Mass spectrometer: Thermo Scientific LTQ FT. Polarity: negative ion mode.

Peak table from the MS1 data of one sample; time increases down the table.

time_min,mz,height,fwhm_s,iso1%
29.30,867.299,1.2e3,27,-
29.35,1332.614,4.5e3,12,67
29.35,694.805,4.1e3,12,-
29.35,645.153,4.0e3,35,33
29.35,601.146,1.0e3,15,-
29.35,484.895,9.0e2,30,-
29.38,688.805,6.7e3,12,69
29.38,1344.616,5.7e3,12,75
29.38,266.188,1.7e3,13,-
29.38,953.335,1.4e3,19,-
29.42,447.152,1.7e3,17,-
29.42,418.087,7.8e2,32,-
29.46,1488.558,3.0e3,14,57
29.46,1041.645,2.8e3,829,-
29.46,834.364,1.5e3,27,-
29.46,516.246,1.5e3,9,-
29.46,579.173,1.4e3,37,-
29.46,1491.561,1.4e3,17,-
29.46,224.763,1.3e3,59,-
29.46,855.765,1.1e3,22,-
29.46,1011.305,1.1e3,31,-
29.46,593.055,8.5e2,37,-
29.50,160.957,6.3e3,178,-
29.50,567.209,2.1e3,41,-
29.50,613.215,2.0e3,19,-
29.54,449.167,1.9e3,22,-
29.54,696.289,1.7e3,14,72
29.54,444.167,1.6e3,14,-
29.54,289.950,1.1e3,113,-
29.54,836.363,1.0e3,54,-
29.54,485.081,8.6e2,40,-
29.54,505.109,8.2e2,24,-
29.54,223.451,8.1e2,27,-
29.58,545.261,2.9e3,17,-
29.58,263.129,2.0e3,29,-
29.58,533.188,1.9e3,19,-
29.58,461.159,1.8e3,32,-
29.58,540.179,1.6e3,35,-
29.58,335.135,1.4e3,19,-
29.58,607.163,1.4e3,21,-
29.58,533.166,7.7e2,17,-
29.62,425.182,5.4e3,17,22
29.62,291.145,2.5e3,22,-
29.62,713.140,1.0e3,37,-
29.66,1150.533,1.6e3,10,-
29.70,288.947,8.3e3,1541,-
29.70,328.119,3.8e3,19,-
29.75,569.225,3.1e3,14,-
29.82,762.766,6.3e3,12,61
29.82,597.219,2.3e3,9,-
29.82,520.183,2.1e3,19,-
29.82,174.956,1.9e3,546,-
29.82,180.973,1.8e3,27,-
29.82,719.196,1.7e3,122,-
29.85,701.811,9.0e3,10,75
29.85,747.785,8.9e3,8,76
29.85,1401.581,8.6e3,10,155
29.85,1450.576,6.7e3,8,77
29.85,1350.522,6.6e3,14,51
29.85,706.254,6.4e3,12,80
29.85,1383.090,6.4e3,8,-
29.85,1444.555,6.3e3,12,-
29.85,943.318,6.3e3,1022,-
29.85,696.758,5.6e3,12,69
29.85,853.763,5.5e3,10,78
29.85,1092.527,5.4e3,19,-
29.85,1398.565,5.3e3,12,-
29.85,1380.083,4.3e3,8,-
29.85,741.312,4.1e3,15,-
29.85,801.274,3.9e3,15,-
29.85,219.966,3.8e3,967,-
29.85,1366.564,3.0e3,10,-
29.85,1310.570,2.6e3,14,-
29.85,221.963,2.4e3,452,-
29.85,474.177,1.8e3,19,-
29.85,426.135,1.5e3,33,-
29.88,1372.556,6.7e3,12,42
29.88,761.766,5.1e3,12,64
29.88,708.778,5.0e3,12,104
29.88,1099.687,3.3e3,1168,-
29.88,721.778,3.2e3,22,76
29.88,593.281,1.7e3,17,-
29.88,571.074,1.4e3,100,-
29.88,276.921,1.2e3,145,-
29.91,160.957,7.6e3,57,-
29.91,727.384,6.5e3,1022,-
29.91,162.954,4.5e3,317,-
29.91,607.204,2.9e3,19,-
29.91,457.209,2.6e3,21,-
29.91,302.925,1.1e3,22,-
29.95,867.388,5.3e3,9,-
29.95,1049.295,3.0e3,44,-
29.95,1093.532,2.2e3,9,-
30.06,366.113,8.0e2,170,-
30.11,557.181,1.2e3,11,-
30.11,373.141,8.8e2,11,-
30.15,521.204,6.6e3,21,25
30.15,635.198,3.3e3,19,-
30.15,741.175,2.0e3,19,35
30.20,533.168,3.9e3,16,28
30.20,484.078,3.2e3,736,-
30.20,530.899,1.2e3,27,-
30.20,739.286,8.4e2,11,-
30.24,429.177,5.2e3,19,-
30.24,611.200,1.7e3,19,35
30.24,552.066,9.2e2,168,-
30.24,718.300,8.8e2,19,-
30.24,424.922,8.2e2,30,-
30.29,1284.594,3.4e3,11,51
30.29,483.186,3.3e3,16,-
30.29,589.163,2.4e3,16,-
30.29,591.159,1.4e3,27,-
30.29,224.763,9.2e2,29,-
30.29,915.354,8.9e2,11,-
30.33,473.204,5.0e3,19,23
30.33,1180.543,3.4e3,13,46
30.33,1168.546,1.8e3,40,-
30.33,512.223,1.7e3,16,-
30.33,350.161,1.5e3,19,-
30.33,618.201,1.5e3,11,-
30.33,541.191,8.3e2,13,-
30.33,620.197,8.3e2,11,-
30.38,266.188,5.3e3,16,-
30.38,312.193,3.5e3,16,-
30.42,373.187,3.6e3,21,-
30.42,1328.518,3.0e3,10,-
30.42,1142.522,3.0e3,10,66
30.42,1106.543,2.4e3,11,48
30.42,1327.520,2.1e3,10,-
30.42,711.252,1.7e3,19,-
30.42,1288.525,1.6e3,16,-
30.42,380.181,1.1e3,16,-
30.42,486.159,1.0e3,13,-
30.42,694.150,8.7e2,13,-
30.46,474.178,5.5e3,13,23
30.46,417.177,5.0e3,24,21
30.46,520.184,3.6e3,13,-
30.46,641.211,2.4e3,13,-
30.46,485.165,1.8e3,19,-
30.46,1169.549,1.6e3,30,-
30.46,637.148,9.9e2,21,-
30.51,863.397,2.3e3,11,-
30.51,542.166,9.5e2,13,-
30.51,312.125,9.2e2,11,-
30.51,671.220,8.1e2,13,-
30.56,570.070,4.9e3,1020,-
30.56,460.914,3.5e3,734,-
30.56,609.185,2.6e3,16,-
30.56,962.502,2.0e3,21,-
30.56,374.202,1.0e3,21,-
30.60,463.090,2.6e3,13,-
30.60,556.195,1.5e3,16,-
30.60,314.950,1.5e3,366,-
30.60,550.195,1.3e3,18,-
30.60,761.270,7.6e2,13,-
30.65,595.205,4.4e3,16,33
30.65,533.168,2.0e3,16,-
30.65,1136.668,1.6e3,67,-
30.65,492.152,1.2e3,16,-
30.65,795.373,1.1e3,130,-
30.65,723.217,1.0e3,13,-
30.65,677.211,8.8e2,16,-
30.65,1101.696,8.8e2,68,-
30.65,364.893,8.3e2,107,-
30.69,1084.515,3.3e3,16,55
30.69,1230.521,2.0e3,16,52
30.69,635.220,1.6e3,19,-
30.69,290.944,1.5e3,177,-
30.69,1128.466,1.2e3,13,-
30.69,769.297,1.1e3,13,-
30.69,1224.506,1.1e3,19,86
30.69,699.214,9.1e2,21,-
30.73,718.319,7.6e3,10,68
30.73,1345.636,6.9e3,10,67
30.73,349.106,6.0e3,1027,8
30.73,1268.511,4.9e3,16,64
30.73,1048.537,2.8e3,16,72
30.73,763.285,1.8e3,16,-
30.73,695.316,1.2e3,19,-
30.73,1130.464,1.1e3,13,-
30.77,498.236,5.8e3,24,25
30.77,545.262,3.0e3,13,-
30.77,304.113,2.7e3,740,-
30.77,953.333,1.8e3,13,25
30.77,350.099,1.6e3,402,-
30.77,546.049,1.3e3,139,-
30.77,528.902,8.7e2,170,-
30.82,462.911,4.3e3,411,-
30.82,1092.529,1.5e3,24,61
30.82,566.224,9.3e2,14,-
30.82,441.933,8.1e2,49,-
30.87,354.937,4.0e3,413,13
30.87,438.932,2.9e3,418,-
30.87,384.080,1.4e3,289,-
30.87,479.161,1.3e3,11,-
30.87,667.226,8.3e2,14,-
30.87,522.885,8.1e2,170,-
30.92,962.502,2.6e3,14,46
30.92,383.136,1.3e3,11,-
30.92,607.205,1.1e3,14,-
